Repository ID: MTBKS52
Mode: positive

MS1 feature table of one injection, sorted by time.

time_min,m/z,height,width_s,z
10.72,113.012,1.5e1,4,-
10.72,112.518,1.5e1,19,-
10.72,112.294,2.0e0,3,-
10.73,236.943,7.1e0,5,-
10.75,156.962,1.0e1,4,-
10.76,117.961,1.0e1,4,-
10.76,452.226,9.1e0,4,-
10.77,140.997,1.2e1,5,-
10.77,117.936,5.1e0,2,-
10.78,335.258,2.4e1,2,-
10.78,111.520,2.2e1,17,-
10.78,146.981,9.1e0,5,-
10.78,127.969,5.1e0,3,-
10.79,699.345,2.7e1,11,1
10.79,184.990,2.1e1,3,-
10.79,102.006,3.2e0,6,-
10.80,775.421,8.1e0,3,-
10.80,303.874,7.1e0,3,1
10.81,694.395,3.9e1,7,-
10.81,101.004,4.1e0,6,-
10.81,394.118,3.9e0,4,-
10.81,708.399,3.0e0,5,-
10.81,649.234,3.0e0,4,-
10.82,351.140,9.5e0,6,-
10.82,114.015,5.4e0,7,-
10.83,335.251,1.3e1,3,-
10.83,114.972,8.1e0,6,-
10.83,171.990,7.1e0,4,-
10.83,109.018,6.1e0,5,-
10.84,157.999,1.1e1,4,-
10.84,101.961,4.1e0,3,-
10.84,112.082,3.0e0,6,-
10.84,256.922,3.0e0,4,-
10.84,431.046,2.0e0,3,-
10.85,110.523,5.1e0,5,-
10.85,204.989,3.0e0,3,-
10.85,472.068,3.0e0,4,-
10.85,128.026,3.0e0,5,-
10.86,140.953,6.1e0,3,-
10.86,187.961,6.1e0,4,-
10.87,140.991,1.9e1,11,-
10.87,186.584,5.1e0,6,-
10.87,184.986,2.3e1,8,-
10.87,577.273,1.8e1,8,-
10.87,113.016,1.4e1,14,-
10.87,112.960,1.4e1,4,-
10.87,130.007,7.5e0,6,-
10.89,112.517,1.7e1,4,-
10.89,275.890,5.1e0,4,-
10.89,417.228,4.1e0,5,-
10.90,111.980,1.5e1,7,-
10.90,117.967,7.1e0,4,-
10.90,127.963,5.1e0,3,-
10.90,153.946,4.1e0,3,-
10.90,336.264,2.7e0,5,-
10.91,130.003,7.6e0,4,-
10.92,430.890,5.1e0,3,-
10.92,102.085,3.0e0,2,-
10.93,178.992,6.1e0,2,-
10.93,166.985,4.1e0,8,-
10.93,135.110,3.0e0,5,-
10.94,158.005,1.6e1,4,-
10.94,141.000,1.5e1,6,-
10.94,119.955,3.0e0,7,-
10.95,558.168,1.8e1,5,-
10.95,330.130,1.0e1,4,-
10.95,101.504,6.1e0,12,-
10.96,158.000,1.6e1,7,-
10.96,208.939,6.3e0,3,-
10.96,129.955,3.0e0,6,-
10.97,469.234,1.5e1,3,-
10.97,145.926,6.4e0,8,-
10.98,112.519,1.6e1,6,-
10.98,169.978,1.2e1,3,-
10.98,163.989,5.1e0,4,-
10.98,124.955,4.1e0,5,-
10.98,341.895,3.0e0,5,-
10.98,128.954,3.2e1,11,-
10.98,163.097,5.1e0,5,-
10.98,661.410,3.0e0,5,-
10.99,135.114,3.0e0,3,-
11.00,100.011,1.1e1,7,-
11.01,245.882,4.1e0,6,-
11.02,139.990,3.6e1,6,-
11.02,172.002,1.2e1,6,-
11.02,125.971,7.4e0,4,-
11.03,184.981,3.5e1,12,-
11.03,117.961,8.1e0,3,-
11.03,101.016,3.3e0,4,-
11.04,111.520,3.6e1,5,-
11.04,115.963,2.4e1,9,-
11.04,112.963,1.4e1,11,-
11.04,259.207,9.1e0,7,-
11.04,563.178,5.1e0,2,-
11.04,188.981,4.5e0,7,-
11.05,278.221,2.9e1,4,-
11.05,114.011,5.1e0,6,-
11.06,158.006,1.5e1,6,-
11.06,604.164,3.0e0,3,-
11.07,334.245,2.8e1,4,-
11.07,111.930,3.0e0,3,-
11.08,281.089,7.1e0,5,-
11.08,137.970,6.2e0,5,-
11.09,114.975,6.1e0,4,-
11.09,631.194,3.0e0,4,-
11.09,130.970,2.8e1,5,-
11.09,100.013,1.2e1,6,-
11.09,334.157,5.2e0,2,-
11.11,110.018,3.8e1,26,-
11.11,522.351,3.5e1,5,-
11.11,581.280,1.0e1,7,-
11.11,102.029,7.1e0,4,-
11.11,183.987,2.0e0,4,-
11.12,487.249,2.0e1,5,-
11.12,126.959,4.3e0,6,-
11.12,109.021,3.0e0,5,-
11.13,128.952,3.5e1,13,-
11.13,633.204,3.3e1,6,-
11.13,632.203,2.0e1,5,-
11.13,165.989,1.3e1,8,-
11.14,112.517,1.3e1,4,-
11.15,111.522,2.4e1,8,-
11.15,506.247,1.2e1,3,-
11.15,171.991,7.1e0,6,-
11.16,635.189,2.3e1,5,-
11.17,601.254,7.1e0,6,-
11.17,521.126,4.1e0,6,-
11.18,354.271,1.0e1,5,-
11.18,149.954,5.2e0,7,-
11.19,154.997,1.4e1,4,-
11.19,101.067,8.1e0,8,-
11.19,171.991,7.1e0,6,-
11.20,184.985,2.9e1,6,-
11.20,111.983,1.9e1,7,-
11.21,100.009,1.0e1,6,-
11.21,101.510,8.8e0,8,-
11.22,139.986,2.9e1,7,-
11.23,145.952,1.4e1,10,-
11.24,184.981,2.3e1,4,-
11.24,112.518,1.2e1,5,-
11.24,229.045,7.1e0,3,-
11.24,355.270,5.1e0,5,-
11.25,281.089,7.4e0,4,-
11.25,102.028,5.1e0,4,-
11.26,241.882,2.4e1,4,-
11.26,144.983,1.0e1,4,-
11.27,156.982,1.4e1,5,-
11.27,563.172,1.3e1,3,-
11.28,186.963,4.0e1,9,-
11.28,560.182,2.0e1,5,-
11.28,229.049,1.4e1,3,-
11.28,158.005,1.0e1,2,-
11.28,178.996,6.1e0,4,-
11.29,558.166,4.0e1,9,-
11.29,527.235,3.4e1,4,-
11.29,336.262,2.9e1,3,-
11.29,559.181,2.3e1,6,-
11.30,646.137,3.0e0,5,-
11.31,522.122,6.1e0,5,-
11.31,507.272,2.6e1,6,-
11.31,267.145,4.1e0,4,-
11.32,489.262,2.2e1,5,-
11.32,506.256,2.0e1,6,-
11.33,507.261,2.8e1,8,-
11.33,1009.500,1.2e1,2,-
11.34,334.251,2.2e1,4,-
11.34,158.001,1.4e1,6,-
11.34,101.012,4.1e0,5,-
11.34,113.515,3.0e0,4,-
11.35,184.983,3.2e1,8,-
11.35,637.198,1.5e1,4,-
11.35,370.160,6.1e0,3,-
11.37,289.635,7.1e0,3,-
11.37,582.278,4.1e0,7,-
11.37,580.284,3.3e1,14,-
11.37,633.201,2.5e1,6,-
11.37,112.519,1.4e1,10,-
11.37,521.581,1.1e1,3,-
11.37,101.008,4.1e0,5,-
11.39,139.990,3.7e1,8,-
11.40,460.278,1.0e1,5,-
11.41,452.245,2.9e1,5,-
11.41,143.964,2.5e1,6,-
11.41,563.171,1.0e1,4,-
11.41,392.187,6.8e0,5,-
11.41,289.632,5.1e0,7,-
11.42,128.955,2.5e1,13,-
11.42,140.993,2.2e1,3,-
11.42,288.637,1.6e1,4,-
11.42,288.131,5.1e0,4,-
11.43,102.129,5.1e0,4,-
11.44,354.275,3.0e1,3,-
11.44,130.966,2.5e1,6,-
11.44,154.989,2.0e1,3,-
11.44,520.136,5.1e0,4,-
11.45,532.342,2.6e1,7,-
11.45,241.883,2.4e1,12,-
11.45,452.236,2.1e1,3,-
11.45,158.005,1.8e1,5,-
11.45,637.181,1.7e1,4,-
